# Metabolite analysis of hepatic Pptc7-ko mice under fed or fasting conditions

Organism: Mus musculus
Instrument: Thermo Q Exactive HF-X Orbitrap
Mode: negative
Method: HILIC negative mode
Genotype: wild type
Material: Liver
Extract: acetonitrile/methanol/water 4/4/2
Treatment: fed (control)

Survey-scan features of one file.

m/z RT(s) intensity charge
337.898 687 8.5e5 -
490.802 687 6.9e5 -
294.942 687 6.7e5 -
231.027 687 6.1e5 -
157.005 688 1.5e6 -
247.057 688 1.0e6 -
431.835 688 1.2e6 -
295.920 688 8.4e5 -
311.901 689 3.6e6 -
314.930 689 3.4e6 -
337.000 689 2.8e6 1
469.885 689 1.6e6 1
414.977 689 1.5e6 1
467.035 689 1.3e6 -
550.769 689 1.2e6 -
364.889 689 1.1e6 1
448.846 689 9.2e5 1
274.880 689 9.2e5 -
393.904 689 8.8e5 -
373.897 689 8.6e5 -
287.911 689 7.6e5 -
334.896 689 7.5e5 -
252.485 690 1.9e6 -
140.985 690 8.9e5 -
293.891 691 3.2e6 -
294.888 691 2.3e6 -
312.898 691 2.3e6 -
392.907 691 1.4e6 -
254.961 691 1.2e6 -
352.857 691 1.1e6 -
156.998 692 4.5e6 -
155.946 692 1.5e6 -
307.114 692 1.2e6 -
76.969 692 9.3e5 -
234.928 692 7.3e5 -
101.023 692 2.5e6 -
293.945 692 9.1e5 -
223.020 692 6.3e5 -
275.088 693 1.2e6 -
522.965 693 6.9e5 -
115.003 693 4.1e6 1
272.883 693 3.1e6 -
111.008 693 2.6e6 -
444.987 693 2.3e6 1
261.072 693 1.7e6 -
546.075 693 1.4e6 2
290.099 693 9.6e5 -
477.999 693 9.4e5 -
330.989 693 7.1e5 -
595.983 693 6.0e5 -
88.987 694 4.1e6 -
400.021 694 2.9e6 -
518.005 694 2.0e6 1
266.940 694 6.8e5 -
154.974 694 4.0e6 -
322.929 694 3.4e6 1
226.941 694 3.4e6 -
232.952 694 2.4e6 -
210.028 694 2.1e6 -
384.032 694 2.0e6 -
332.898 694 1.7e6 -
261.038 694 1.5e6 -
422.017 694 1.5e6 -
148.964 694 1.4e6 -
98.973 694 9.4e5 -
319.043 694 8.2e5 -
310.929 694 7.7e5 -
400.907 694 7.1e5 -
288.006 694 6.5e5 -
416.865 694 5.9e5 -
156.935 695 4.0e6 -
519.994 695 1.8e6 -
579.961 695 1.5e6 -
409.878 695 1.3e6 -
460.028 695 1.2e6 -
482.009 695 1.1e6 -
174.902 695 7.2e5 -
324.918 695 7.1e5 -
420.021 695 6.9e5 -
384.885 695 6.7e5 -
268.983 695 6.6e5 -
512.790 696 2.0e6 -
236.917 696 1.3e6 -
166.017 696 1.2e6 -
272.924 696 1.1e6 -
394.845 696 1.1e6 -
255.912 696 9.7e5 -
276.895 696 8.7e5 -
530.801 696 7.7e5 -
402.994 696 7.3e5 -
356.835 696 6.0e5 -
216.928 696 5.2e6 -
236.902 696 5.0e6 -
392.856 696 4.5e6 1
352.849 696 1.6e6 -
273.002 696 1.4e6 -
332.890 696 1.4e6 -
334.880 696 1.1e6 -
494.780 696 9.6e5 -
410.867 696 8.4e5 -
292.923 696 7.6e5 -
80.962 696 7.0e5 -
572.757 696 6.8e5 -
313.890 697 4.4e6 -
236.910 697 4.1e6 -
426.889 697 4.1e6 1
296.869 697 4.0e6 -
117.018 697 2.7e6 -
257.114 697 2.6e6 1
486.856 697 2.4e6 1
315.879 697 2.2e6 1
504.867 697 1.9e6 -
468.845 697 1.8e6 1
452.823 697 1.6e6 -
316.876 697 1.5e6 -
432.824 697 1.3e6 1
470.833 697 1.2e6 1
450.835 697 1.2e6 1
373.101 697 1.2e6 -
297.106 697 1.2e6 -
514.779 697 8.4e5 -
336.016 697 8.0e5 -
197.894 697 7.8e5 -
198.917 697 6.8e5 -
354.872 697 6.6e5 -
590.768 697 6.5e5 -
397.047 697 6.2e5 -
256.910 697 6.1e5 -
564.833 697 5.9e5 -
152.001 697 1.3e6 -
295.879 697 1.1e6 -
338.887 697 7.3e5 -
256.918 697 6.9e5 -
275.872 698 8.1e5 -
274.872 699 4.8e6 -
337.000 699 2.9e6 -
436.075 699 8.6e5 -
287.100 699 7.9e5 -
300.978 699 7.3e5 -
452.049 699 6.2e5 -
248.983 700 4.4e6 -
184.985 700 3.7e6 -
510.027 700 3.4e6 1
398.119 700 2.4e6 -
87.008 700 2.3e6 -
299.101 700 2.3e6 -
573.220 700 1.7e6 1
229.082 700 1.5e6 -
212.962 700 1.4e6 -
168.042 700 1.3e6 -
188.962 700 1.3e6 -
152.995 700 1.3e6 -
91.029 700 1.2e6 -
262.962 700 1.0e6 -
302.101 700 1.0e6 -
361.757 700 8.5e5 -
401.006 700 6.8e5 -
294.993 700 6.5e5 -
195.050 700 5.5e6 1
319.091 700 5.5e6 1
132.029 700 2.3e6 -
165.040 700 2.2e6 -
147.029 700 2.0e6 -
135.029 700 1.9e6 -
209.030 700 1.6e6 -
236.988 700 1.6e6 -
326.961 700 1.5e6 -
611.175 700 1.3e6 -
292.072 700 1.2e6 -
174.796 700 1.2e6 -
430.060 700 1.2e6 -
490.027 700 7.9e5 -
241.836 700 6.6e5 -
78.913 700 6.5e5 -
381.042 700 6.5e5 -
315.752 700 6.3e5 -
115.003 701 4.4e6 1
111.008 701 3.7e6 1
134.017 701 3.3e6 -
195.905 701 3.1e6 -
173.008 701 2.7e6 -
203.067 701 1.5e6 -
129.018 701 1.3e6 -
192.911 701 1.1e6 -
196.903 701 1.0e6 -
261.109 701 1.0e6 -
154.876 701 9.9e5 -
132.914 701 7.4e5 -
175.094 701 6.8e5 -
135.017 701 7.2e5 -
91.029 702 1.2e6 -
98.973 702 7.6e5 -
210.931 703 2.4e6 -
286.912 703 1.9e6 -
236.953 703 1.6e6 1
237.950 703 1.1e6 -
288.909 703 8.2e5 -
209.934 703 6.5e5 -
391.908 704 3.1e6 1
314.930 704 2.1e6 -
